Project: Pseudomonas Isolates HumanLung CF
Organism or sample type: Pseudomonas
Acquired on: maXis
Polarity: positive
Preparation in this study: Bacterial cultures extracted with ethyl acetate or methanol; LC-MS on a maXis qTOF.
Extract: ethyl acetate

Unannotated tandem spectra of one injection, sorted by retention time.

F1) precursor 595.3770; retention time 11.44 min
{113.044|8 / 122.097|8 / 199.096|8 / 212.075|8 / 215.143|9 / 217.111|8 / 226.945|10 / 243.118|8 / 341.182|9 / 346.783|8 / 454.878|9 / 458.939|9 / 470.322|9 / 525.282|14 / 527.297|15 / 556.546|9 / 571.054|8 / 593.280|10 / 593.432|9 / 593.503|11 / 593.591|9 / 595.384|100}

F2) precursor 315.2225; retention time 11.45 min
{69.996|8 / 80.080|8 / 106.089|5 / 121.098|7 / 147.858|5 / 168.985|6 / 175.062|11 / 177.058|6 / 184.957|7 / 188.066|7 / 202.080|5 / 228.795|7 / 257.183|5 / 273.994|7 / 313.159|8 / 313.205|23 / 313.364|5 / 315.226|100}

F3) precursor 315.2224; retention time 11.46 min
{54.916|7 / 124.143|7 / 147.068|6 / 175.087|7 / 181.947|6 / 188.068|7 / 196.112|7 / 202.089|7 / 202.177|9 / 214.093|7 / 224.893|10 / 237.870|6 / 243.087|7 / 247.027|9 / 254.163|7 / 257.164|7 / 296.306|7 / 312.199|7 / 313.159|9 / 313.210|9 / 313.266|6 / 315.227|100}

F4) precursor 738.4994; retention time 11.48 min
{99.081|7 / 146.063|7 / 164.006|9 / 169.026|6 / 172.889|6 / 226.953|11 / 242.920|10 / 258.149|13 / 260.163|100 / 261.167|15 / 265.970|9 / 401.946|7 / 429.084|7 / 431.388|7 / 469.304|7 / 575.500|9 / 597.484|9 / 735.467|13 / 735.523|8 / 735.563|8 / 735.611|8 / 738.501|28}

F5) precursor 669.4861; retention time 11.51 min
{181.161|11 / 193.167|9 / 198.095|10 / 220.088|12 / 283.262|16 / 295.190|9 / 311.294|14 / 354.042|9 / 362.955|11 / 400.930|10 / 430.912|12 / 464.926|9 / 486.279|9 / 598.905|11 / 606.530|9 / 625.214|9 / 666.340|9 / 666.427|17 / 667.406|77 / 667.496|11 / 667.545|11 / 669.491|100}

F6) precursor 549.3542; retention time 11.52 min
{134.094|15 / 193.103|15 / 270.281|19 / 298.352|14 / 311.286|35 / 313.180|31 / 363.177|16 / 401.265|15 / 401.297|21 / 421.204|18 / 422.214|20 / 426.898|15 / 460.975|17 / 481.271|23 / 509.271|16 / 516.765|16 / 543.387|15 / 546.396|35 / 546.511|16 / 547.351|28 / 547.413|14 / 549.355|100}

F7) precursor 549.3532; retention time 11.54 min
{122.083|11 / 151.086|12 / 152.095|15 / 232.098|27 / 311.298|14 / 312.213|12 / 313.178|37 / 333.718|10 / 401.294|15 / 408.183|10 / 417.910|10 / 421.204|10 / 481.261|21 / 482.267|13 / 509.286|12 / 509.545|10 / 546.363|12 / 546.428|18 / 546.511|12 / 547.271|19 / 547.372|14 / 549.358|100}

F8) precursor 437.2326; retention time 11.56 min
{63.989|6 / 129.100|7 / 155.066|5 / 194.999|5 / 196.159|5 / 210.031|6 / 225.102|6 / 231.088|5 / 265.969|6 / 272.254|6 / 287.117|5 / 304.975|5 / 371.174|6 / 372.954|7 / 388.255|6 / 390.167|6 / 409.175|7 / 434.219|5 / 434.301|5 / 435.216|11 / 435.305|8 / 437.236|100}

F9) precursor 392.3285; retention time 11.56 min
{45.970|7 / 199.903|5 / 209.786|5 / 219.935|7 / 220.094|7 / 222.130|14 / 223.127|6 / 224.145|6 / 226.163|9 / 236.145|11 / 257.918|8 / 272.238|6 / 278.202|8 / 291.143|6 / 322.985|6 / 331.218|6 / 337.136|6 / 345.887|6 / 348.267|7 / 373.232|6 / 390.272|7 / 392.331|100}

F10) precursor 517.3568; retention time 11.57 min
{133.086|17 / 158.965|9 / 205.931|9 / 226.955|14 / 286.073|8 / 347.085|8 / 362.182|9 / 375.177|9 / 380.823|11 / 381.092|9 / 381.296|11 / 393.195|12 / 444.503|11 / 446.191|8 / 448.223|9 / 471.362|9 / 480.522|9 / 515.322|12 / 515.351|15 / 515.385|13 / 515.781|9 / 517.361|100}

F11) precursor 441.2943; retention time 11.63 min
{135.008|6 / 167.109|7 / 188.115|8 / 200.102|8 / 221.131|7 / 262.262|9 / 271.141|8 / 275.111|10 / 311.296|8 / 315.163|7 / 328.212|6 / 371.164|7 / 381.335|7 / 396.427|12 / 401.269|8 / 437.279|6 / 438.237|9 / 438.403|6 / 438.465|31 / 438.518|8 / 439.472|16 / 441.296|100}

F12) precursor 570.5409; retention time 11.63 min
{151.039|20 / 158.963|30 / 161.107|16 / 194.094|18 / 214.087|17 / 226.953|40 / 232.135|35 / 270.279|17 / 283.262|55 / 286.170|17 / 303.191|17 / 311.295|93 / 312.296|55 / 313.307|21 / 327.247|17 / 362.933|17 / 415.287|18 / 420.893|23 / 430.910|32 / 489.719|18 / 568.403|28 / 570.543|100}

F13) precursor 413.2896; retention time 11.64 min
{122.094|6 / 146.097|6 / 177.119|7 / 199.208|6 / 209.046|6 / 231.091|6 / 257.101|17 / 258.105|8 / 272.129|21 / 273.149|6 / 274.244|6 / 289.082|6 / 299.144|8 / 313.202|7 / 342.207|12 / 403.188|7 / 410.698|6 / 411.223|12 / 411.281|15 / 411.347|12 / 411.751|8 / 413.292|100}

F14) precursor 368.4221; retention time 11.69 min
{127.150|88 / 132.995|76 / 135.117|76 / 146.911|85 / 161.072|64 / 175.930|81 / 183.133|88 / 187.057|70 / 201.042|100 / 227.128|64 / 249.102|85 / 252.879|95 / 255.947|88 / 283.830|81 / 299.163|71 / 301.224|66 / 309.205|76 / 324.318|68 / 353.961|71 / 365.877|78 / 366.193|66 / 366.357|83}

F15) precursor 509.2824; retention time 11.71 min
{116.839|9 / 119.071|9 / 121.086|9 / 156.074|8 / 171.061|13 / 175.113|9 / 187.101|9 / 204.976|10 / 248.158|11 / 260.240|9 / 315.178|8 / 381.196|9 / 400.246|8 / 405.177|10 / 409.256|9 / 439.251|15 / 443.284|9 / 443.942|9 / 480.526|8 / 488.440|8 / 507.266|12 / 507.330|100}

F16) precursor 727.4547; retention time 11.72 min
{117.090|6 / 226.948|5 / 238.217|5 / 239.111|5 / 243.125|5 / 257.101|6 / 258.129|6 / 267.170|5 / 270.001|5 / 340.157|6 / 404.684|5 / 531.566|6 / 542.363|5 / 575.303|5 / 601.314|5 / 685.433|22 / 686.438|11 / 715.479|5 / 722.954|5 / 724.215|6 / 725.438|6 / 727.460|100}

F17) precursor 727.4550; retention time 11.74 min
{134.066|8 / 184.895|11 / 216.060|9 / 262.072|9 / 292.098|9 / 318.151|8 / 362.935|14 / 404.178|8 / 404.700|9 / 472.218|9 / 511.347|10 / 620.427|8 / 658.357|9 / 681.488|14 / 685.434|28 / 686.433|17 / 688.447|17 / 724.478|13 / 724.637|10 / 725.393|10 / 725.513|13 / 727.458|100}

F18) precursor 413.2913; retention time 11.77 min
{118.947|3 / 121.066|3 / 159.156|3 / 209.049|3 / 216.180|3 / 231.091|2 / 257.103|6 / 271.122|11 / 271.893|2 / 272.129|18 / 273.134|5 / 285.142|3 / 286.147|4 / 306.743|3 / 311.156|3 / 352.733|3 / 374.651|2 / 397.063|2 / 400.675|3 / 411.277|3 / 411.342|9 / 413.295|100}

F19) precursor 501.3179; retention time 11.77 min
{119.949|7 / 121.086|17 / 123.123|7 / 158.965|12 / 176.138|9 / 184.887|7 / 188.115|8 / 210.118|8 / 226.950|43 / 240.113|11 / 254.093|11 / 258.221|8 / 353.225|7 / 359.276|8 / 362.924|17 / 431.193|8 / 443.074|8 / 497.282|8 / 499.220|7 / 499.301|9 / 499.386|11 / 501.323|100}

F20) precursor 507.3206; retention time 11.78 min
{112.045|67 / 124.108|89 / 132.136|82 / 188.104|71 / 217.088|74 / 234.985|88 / 283.169|76 / 315.000|93 / 333.722|69 / 441.294|76 / 465.368|67 / 472.759|75 / 479.248|96 / 503.513|67 / 504.195|86 / 504.345|86 / 504.511|65 / 505.171|74 / 505.229|68 / 505.270|100 / 505.326|79 / 505.355|99}

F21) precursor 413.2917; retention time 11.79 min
{73.929|3 / 97.894|3 / 129.159|2 / 182.017|3 / 218.109|2 / 244.098|2 / 257.106|8 / 259.122|4 / 271.123|14 / 272.128|34 / 272.169|4 / 273.134|6 / 274.162|3 / 285.195|3 / 299.156|3 / 380.722|3 / 401.329|3 / 411.186|3 / 411.225|3 / 411.283|6 / 411.341|4 / 413.295|100}

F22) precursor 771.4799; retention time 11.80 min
{90.976|9 / 191.046|8 / 211.120|10 / 226.952|45 / 232.888|9 / 246.103|9 / 271.923|8 / 291.730|9 / 362.927|18 / 430.915|24 / 447.305|8 / 449.256|9 / 498.898|12 / 509.195|9 / 566.880|10 / 574.315|8 / 626.309|9 / 685.365|11 / 768.443|11 / 768.483|13 / 769.741|9 / 771.489|100}

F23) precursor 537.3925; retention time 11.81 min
{129.987|9 / 199.090|6 / 226.949|23 / 265.959|35 / 281.294|6 / 282.274|10 / 292.132|6 / 340.961|6 / 366.130|6 / 401.939|8 / 415.048|6 / 458.935|7 / 463.752|6 / 503.107|7 / 534.560|13 / 535.248|9 / 535.321|36 / 535.366|17 / 535.411|7 / 535.466|6 / 535.570|8 / 537.394|100}

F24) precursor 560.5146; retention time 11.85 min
{108.082|11 / 130.158|11 / 135.003|18 / 221.141|11 / 229.106|12 / 246.106|16 / 312.305|17 / 421.204|15 / 433.212|11 / 439.167|14 / 451.752|11 / 463.268|12 / 491.315|22 / 518.857|14 / 520.363|11 / 535.845|11 / 557.338|11 / 557.436|18 / 557.562|21 / 558.327|11 / 558.516|25 / 560.521|100}

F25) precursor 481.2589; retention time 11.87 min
{156.096|7 / 181.156|7 / 224.121|11 / 226.130|6 / 226.945|14 / 232.084|6 / 236.289|6 / 249.215|6 / 254.142|8 / 257.927|6 / 283.172|7 / 315.159|6 / 412.239|6 / 430.255|7 / 441.293|22 / 442.297|9 / 442.818|7 / 479.281|6 / 479.332|7 / 479.413|11 / 479.496|6 / 481.261|100}

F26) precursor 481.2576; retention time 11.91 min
{107.966|5 / 166.090|5 / 179.124|5 / 217.108|5 / 221.149|6 / 225.125|13 / 264.927|5 / 312.238|5 / 321.938|6 / 339.186|5 / 342.863|5 / 359.869|5 / 386.876|6 / 411.747|5 / 441.297|35 / 442.303|10 / 443.299|7 / 478.318|12 / 478.414|8 / 479.280|31 / 479.414|6 / 481.262|100}

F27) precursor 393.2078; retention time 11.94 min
{91.059|4 / 105.070|5 / 108.084|5 / 123.123|4 / 146.105|6 / 189.087|5 / 200.198|4 / 215.029|4 / 218.080|4 / 222.126|5 / 226.950|5 / 265.138|5 / 295.221|4 / 309.113|4 / 321.838|5 / 327.225|4 / 329.237|5 / 335.702|4 / 389.181|4 / 391.190|5 / 391.275|4 / 393.209|100}

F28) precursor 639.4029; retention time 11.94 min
{135.003|4 / 177.816|4 / 208.262|3 / 226.091|4 / 226.955|5 / 230.927|4 / 260.166|4 / 358.262|4 / 394.403|4 / 413.145|4 / 430.916|4 / 469.924|5 / 469.955|3 / 473.106|4 / 493.447|4 / 495.262|4 / 548.445|4 / 569.316|4 / 574.687|5 / 637.401|4 / 637.499|5 / 639.406|100}

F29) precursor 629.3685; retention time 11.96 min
{108.083|4 / 142.072|3 / 217.114|3 / 226.947|3 / 242.120|3 / 253.058|3 / 257.110|3 / 267.843|4 / 283.266|3 / 287.137|3 / 351.228|3 / 362.921|3 / 414.885|3 / 427.157|3 / 465.196|3 / 551.506|3 / 617.204|3 / 618.748|3 / 626.362|5 / 627.370|17 / 627.512|3 / 629.372|100}

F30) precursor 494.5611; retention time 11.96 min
{65.972|6 / 141.130|4 / 142.063|4 / 158.966|4 / 195.051|4 / 226.950|16 / 227.082|4 / 229.072|5 / 243.046|4 / 270.311|4 / 280.993|4 / 281.144|4 / 374.131|4 / 385.187|4 / 394.217|4 / 426.249|4 / 455.312|5 / 456.321|7 / 475.301|4 / 491.420|5 / 492.294|4 / 494.564|100}

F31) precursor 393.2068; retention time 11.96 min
{90.977|5 / 127.992|4 / 136.926|4 / 165.022|4 / 168.117|4 / 186.861|4 / 199.945|4 / 207.054|5 / 222.131|6 / 227.205|4 / 263.724|4 / 265.959|3 / 274.791|3 / 275.108|4 / 279.202|4 / 299.764|6 / 306.857|4 / 309.088|4 / 327.181|4 / 367.773|4 / 391.184|6 / 393.210|100}

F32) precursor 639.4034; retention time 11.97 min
{74.902|6 / 127.035|6 / 166.121|6 / 215.090|7 / 226.946|6 / 240.115|9 / 242.135|6 / 252.264|6 / 265.963|6 / 405.881|6 / 410.185|9 / 487.028|7 / 523.676|6 / 527.243|7 / 545.332|8 / 569.305|8 / 584.271|7 / 604.302|6 / 636.533|7 / 637.387|6 / 637.518|6 / 639.407|100}

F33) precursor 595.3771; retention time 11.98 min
{129.983|6 / 144.935|7 / 158.965|8 / 218.109|6 / 230.115|7 / 242.136|6 / 252.878|6 / 310.310|8 / 311.315|7 / 330.802|7 / 341.369|8 / 358.210|9 / 506.531|6 / 520.245|7 / 525.298|12 / 526.291|12 / 531.565|7 / 540.793|6 / 543.248|8 / 593.357|6 / 593.513|7 / 595.383|100}

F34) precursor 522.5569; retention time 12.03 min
{196.112|3 / 200.102|3 / 200.122|3 / 212.118|3 / 216.019|3 / 270.277|9 / 270.315|3 / 271.277|5 / 284.291|4 / 285.299|3 / 286.188|3 / 291.126|3 / 320.861|4 / 405.693|3 / 406.828|3 / 413.246|4 / 455.314|4 / 503.318|5 / 505.327|3 / 518.803|3 / 519.307|3 / 522.560|100}

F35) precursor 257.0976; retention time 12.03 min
{82.894|5 / 126.044|5 / 146.061|6 / 147.094|6 / 158.066|6 / 158.113|7 / 169.083|6 / 175.061|15 / 186.052|5 / 189.090|5 / 191.007|6 / 196.123|5 / 197.108|5 / 208.078|5 / 214.120|5 / 224.103|6 / 230.082|8 / 235.085|5 / 241.149|5 / 255.113|5 / 255.150|8 / 257.099|100}

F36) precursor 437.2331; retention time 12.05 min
{165.013|6 / 216.924|5 / 234.083|6 / 246.105|5 / 246.127|6 / 249.114|5 / 282.276|5 / 284.266|5 / 291.187|5 / 305.009|5 / 363.186|5 / 364.249|5 / 398.952|6 / 403.240|7 / 418.399|8 / 430.449|8 / 434.280|6 / 435.182|6 / 435.220|9 / 435.264|8 / 435.334|5 / 437.234|100}

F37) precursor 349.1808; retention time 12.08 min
{129.983|4 / 130.119|5 / 132.988|5 / 142.122|4 / 157.084|6 / 160.134|4 / 161.142|4 / 176.024|4 / 187.060|6 / 218.174|5 / 239.914|8 / 288.234|5 / 307.293|4 / 312.009|5 / 313.184|5 / 321.114|6 / 336.369|5 / 340.307|4 / 347.128|12 / 347.170|5 / 347.213|4 / 349.183|100}

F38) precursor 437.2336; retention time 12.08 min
{133.091|8 / 151.100|6 / 166.952|6 / 181.075|6 / 191.065|8 / 209.043|7 / 222.122|7 / 227.184|6 / 230.982|6 / 244.261|6 / 261.325|7 / 269.154|6 / 280.167|6 / 298.161|8 / 311.935|7 / 321.125|7 / 334.252|7 / 348.107|6 / 405.368|6 / 435.227|11 / 435.389|6 / 437.234|100}

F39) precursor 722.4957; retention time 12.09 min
{104.043|11 / 158.963|10 / 206.136|13 / 209.121|10 / 242.921|11 / 291.944|11 / 339.269|13 / 361.240|10 / 432.731|10 / 479.252|10 / 481.271|11 / 549.333|14 / 670.919|10 / 675.499|13 / 685.435|100 / 686.438|22 / 690.808|10 / 705.465|13 / 705.533|14 / 718.530|10 / 720.612|16 / 722.501|26}

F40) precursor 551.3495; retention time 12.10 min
{54.028|8 / 98.093|8 / 165.936|6 / 173.078|7 / 270.092|7 / 270.278|37 / 271.276|14 / 273.293|8 / 298.310|14 / 299.319|9 / 311.293|60 / 405.813|7 / 455.325|7 / 464.137|7 / 465.240|9 / 481.263|16 / 485.291|8 / 509.543|7 / 535.610|7 / 548.346|9 / 549.382|23 / 551.354|100}

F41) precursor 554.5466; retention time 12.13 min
{123.101|4 / 129.994|5 / 173.012|4 / 216.927|6 / 270.278|43 / 271.283|8 / 283.263|8 / 288.261|4 / 288.287|7 / 298.311|10 / 299.316|5 / 311.296|58 / 403.244|5 / 465.291|4 / 513.329|4 / 551.351|23 / 551.467|6 / 551.628|5 / 552.356|12 / 552.462|9 / 552.624|5 / 554.550|100}

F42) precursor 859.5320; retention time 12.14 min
{135.003|9 / 152.871|9 / 173.078|8 / 201.074|11 / 209.046|9 / 226.951|12 / 244.127|9 / 257.103|11 / 265.974|8 / 441.302|13 / 447.234|9 / 450.353|11 / 512.166|16 / 540.307|12 / 583.891|9 / 588.834|8 / 855.557|10 / 856.204|11 / 856.263|9 / 856.997|9 / 857.540|9 / 859.536|100}

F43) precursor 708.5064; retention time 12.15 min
{242.128|8 / 246.104|8 / 439.206|31 / 440.208|14 / 467.194|13 / 469.210|9 / 495.265|100 / 496.266|31 / 497.275|10 / 551.327|65 / 552.333|26 / 553.337|8 / 607.390|20 / 608.390|18 / 609.404|12 / 663.451|81 / 664.457|39 / 665.455|12 / 692.289|10 / 706.157|10 / 706.509|41 / 708.509|96}

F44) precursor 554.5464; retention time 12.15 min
{158.960|8 / 265.968|6 / 270.278|46 / 271.280|16 / 283.265|16 / 285.269|7 / 288.283|7 / 298.310|25 / 299.317|8 / 300.319|12 / 311.294|48 / 312.298|10 / 466.261|6 / 470.202|7 / 514.600|6 / 551.353|47 / 551.459|16 / 551.631|24 / 552.358|31 / 552.468|13 / 552.616|7 / 554.549|100}

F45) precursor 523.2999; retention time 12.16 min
{226.946|17 / 239.234|20 / 248.113|17 / 248.311|19 / 257.103|22 / 267.280|17 / 270.279|41 / 284.290|30 / 286.177|54 / 338.335|18 / 358.891|21 / 388.239|18 / 451.929|17 / 461.675|22 / 489.274|17 / 504.305|21 / 520.330|17 / 520.825|18 / 521.174|38 / 521.229|33 / 521.348|24 / 523.302|100}

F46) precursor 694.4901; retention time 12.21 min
{122.099|12 / 158.978|11 / 311.293|13 / 362.198|11 / 439.204|41 / 440.208|17 / 492.901|11 / 495.266|88 / 496.265|34 / 497.275|14 / 549.478|12 / 551.328|51 / 552.331|18 / 607.394|25 / 608.390|11 / 629.364|13 / 663.454|100 / 664.458|28 / 665.461|25 / 691.522|14 / 692.493|33 / 694.497|26}

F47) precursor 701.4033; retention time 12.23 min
{94.068|11 / 212.081|9 / 216.929|11 / 226.948|40 / 271.087|10 / 362.924|16 / 412.453|10 / 430.912|48 / 431.953|8 / 484.704|9 / 494.371|9 / 500.375|9 / 566.887|15 / 630.384|9 / 645.368|15 / 646.375|16 / 697.537|9 / 698.452|11 / 698.599|13 / 699.391|11 / 699.462|22 / 701.410|100}

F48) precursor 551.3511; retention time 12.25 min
{51.967|10 / 138.913|8 / 222.765|12 / 254.079|9 / 268.261|8 / 270.280|31 / 271.290|16 / 283.263|18 / 284.297|14 / 286.181|9 / 288.284|15 / 298.349|9 / 311.293|36 / 312.296|14 / 348.991|9 / 359.971|8 / 461.445|8 / 500.202|9 / 548.867|8 / 549.291|19 / 549.389|23 / 551.356|100}

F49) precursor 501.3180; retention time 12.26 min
{120.084|9 / 155.058|5 / 158.967|12 / 191.194|5 / 226.059|9 / 226.952|46 / 227.857|6 / 246.105|5 / 247.212|7 / 257.237|5 / 265.961|7 / 294.938|8 / 295.950|5 / 362.921|9 / 420.767|6 / 437.237|9 / 458.946|5 / 483.298|6 / 498.376|6 / 499.243|7 / 499.366|14 / 501.321|100}

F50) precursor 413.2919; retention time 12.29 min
{47.072|4 / 172.173|4 / 217.047|4 / 231.082|4 / 232.101|10 / 233.091|5 / 243.053|4 / 257.108|13 / 258.115|11 / 259.126|4 / 271.122|20 / 272.128|28 / 273.140|11 / 280.987|4 / 293.006|4 / 328.198|4 / 345.125|5 / 384.438|4 / 410.432|5 / 411.282|7 / 411.438|4 / 413.294|100}

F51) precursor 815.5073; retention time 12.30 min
{142.094|9 / 150.127|19 / 209.115|9 / 270.984|10 / 337.699|9 / 383.307|9 / 410.266|9 / 416.159|10 / 418.179|9 / 469.942|10 / 498.262|11 / 610.912|13 / 643.398|9 / 663.457|9 / 671.259|11 / 682.929|9 / 712.511|10 / 747.456|9 / 813.530|14 / 813.573|12 / 813.735|10 / 815.510|100}

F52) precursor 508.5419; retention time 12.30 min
{127.149|13 / 128.905|14 / 142.044|16 / 156.982|12 / 171.065|12 / 191.935|11 / 199.090|12 / 222.103|11 / 256.265|27 / 262.107|12 / 268.293|12 / 271.277|11 / 299.310|11 / 321.092|11 / 365.400|11 / 392.150|13 / 419.184|11 / 438.236|11 / 469.342|11 / 505.425|11 / 506.534|16 / 508.544|100}

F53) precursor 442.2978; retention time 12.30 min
{129.987|23 / 151.967|25 / 155.083|26 / 234.223|31 / 244.105|32 / 252.109|23 / 268.136|34 / 270.098|32 / 272.138|32 / 273.131|24 / 274.119|29 / 327.215|29 / 331.138|24 / 335.177|24 / 356.213|24 / 372.186|26 / 378.090|34 / 396.223|26 / 434.185|32 / 439.240|43 / 440.236|48 / 442.299|100}

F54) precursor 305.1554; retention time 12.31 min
{113.061|4 / 122.127|4 / 129.992|3 / 133.978|4 / 175.151|3 / 182.989|3 / 197.974|3 / 209.034|4 / 220.865|3 / 236.985|5 / 249.202|4 / 254.021|3 / 255.075|3 / 261.145|4 / 264.222|3 / 290.047|3 / 302.191|4 / 303.105|11 / 303.157|3 / 303.208|3 / 303.246|3 / 305.156|100}

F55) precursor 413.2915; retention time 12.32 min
{96.134|6 / 133.091|5 / 179.033|6 / 209.040|5 / 244.096|8 / 257.106|16 / 258.113|10 / 271.124|17 / 272.131|22 / 277.247|5 / 286.145|5 / 301.133|7 / 317.168|5 / 318.804|5 / 343.220|6 / 345.000|5 / 352.127|5 / 377.919|5 / 410.439|5 / 411.277|11 / 411.322|6 / 413.295|100}

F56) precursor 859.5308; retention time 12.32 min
{95.085|10 / 147.116|11 / 209.040|10 / 226.951|24 / 257.103|12 / 257.108|18 / 259.168|12 / 270.010|10 / 311.932|10 / 364.161|10 / 441.293|14 / 455.709|11 / 470.943|11 / 524.874|12 / 544.138|10 / 604.302|10 / 791.522|10 / 796.720|10 / 857.631|15 / 857.681|14 / 857.722|10 / 859.538|100}

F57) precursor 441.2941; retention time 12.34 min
{68.996|6 / 132.080|5 / 169.984|6 / 171.068|6 / 227.163|6 / 230.208|6 / 247.117|6 / 265.960|8 / 311.148|6 / 315.103|7 / 335.184|5 / 363.163|6 / 375.721|5 / 392.748|6 / 395.755|6 / 438.044|6 / 438.235|14 / 438.316|5 / 439.073|6 / 439.241|15 / 439.405|5 / 441.297|100}

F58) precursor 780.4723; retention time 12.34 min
{122.099|23 / 123.103|11 / 173.156|10 / 244.109|13 / 247.105|17 / 267.176|11 / 344.138|16 / 349.180|10 / 434.193|18 / 455.191|17 / 455.221|10 / 456.227|10 / 456.717|14 / 490.249|29 / 491.256|15 / 525.859|10 / 541.713|10 / 558.376|12 / 669.527|10 / 776.575|14 / 777.633|13 / 780.476|100}

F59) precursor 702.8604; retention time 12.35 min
{106.008|11 / 155.068|11 / 158.964|21 / 160.970|14 / 226.953|45 / 280.260|11 / 383.108|11 / 419.118|12 / 426.228|11 / 427.259|12 / 430.912|26 / 495.257|15 / 498.906|13 / 566.878|13 / 566.923|11 / 575.483|11 / 645.367|100 / 646.368|26 / 647.372|17 / 700.365|35 / 700.429|17 / 701.276|28}

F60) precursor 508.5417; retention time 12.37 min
{135.003|10 / 137.110|9 / 157.084|12 / 242.287|9 / 243.937|9 / 246.102|11 / 256.266|34 / 260.095|9 / 265.963|19 / 284.291|13 / 290.959|11 / 303.243|9 / 309.988|10 / 327.193|10 / 363.197|10 / 396.202|13 / 437.235|18 / 452.474|10 / 505.328|13 / 505.516|9 / 506.444|24 / 508.545|100}

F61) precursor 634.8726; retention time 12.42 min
{66.923|12 / 113.900|15 / 148.075|12 / 158.967|33 / 226.951|100 / 227.130|11 / 232.093|12 / 247.105|12 / 352.901|12 / 362.926|34 / 392.942|13 / 394.296|12 / 402.042|12 / 411.270|11 / 430.908|46 / 432.914|13 / 497.263|16 / 498.905|16 / 535.369|14 / 569.313|33 / 617.440|12 / 633.343|15}

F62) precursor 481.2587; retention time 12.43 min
{69.935|6 / 155.854|5 / 210.114|7 / 224.120|13 / 225.125|9 / 226.959|5 / 229.074|6 / 284.174|6 / 312.082|6 / 344.925|6 / 365.179|6 / 367.315|5 / 409.951|5 / 413.257|6 / 427.724|6 / 441.296|21 / 442.284|8 / 478.411|6 / 479.277|24 / 479.364|10 / 479.416|11 / 481.261|100}

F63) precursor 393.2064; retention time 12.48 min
{147.998|6 / 165.839|4 / 198.092|4 / 220.776|5 / 225.135|5 / 226.943|5 / 248.238|5 / 267.977|5 / 290.929|4 / 293.071|5 / 299.826|5 / 340.355|6 / 348.170|5 / 348.701|4 / 351.217|5 / 352.109|6 / 360.193|7 / 364.742|5 / 375.157|5 / 391.150|5 / 391.187|11 / 393.209|100}
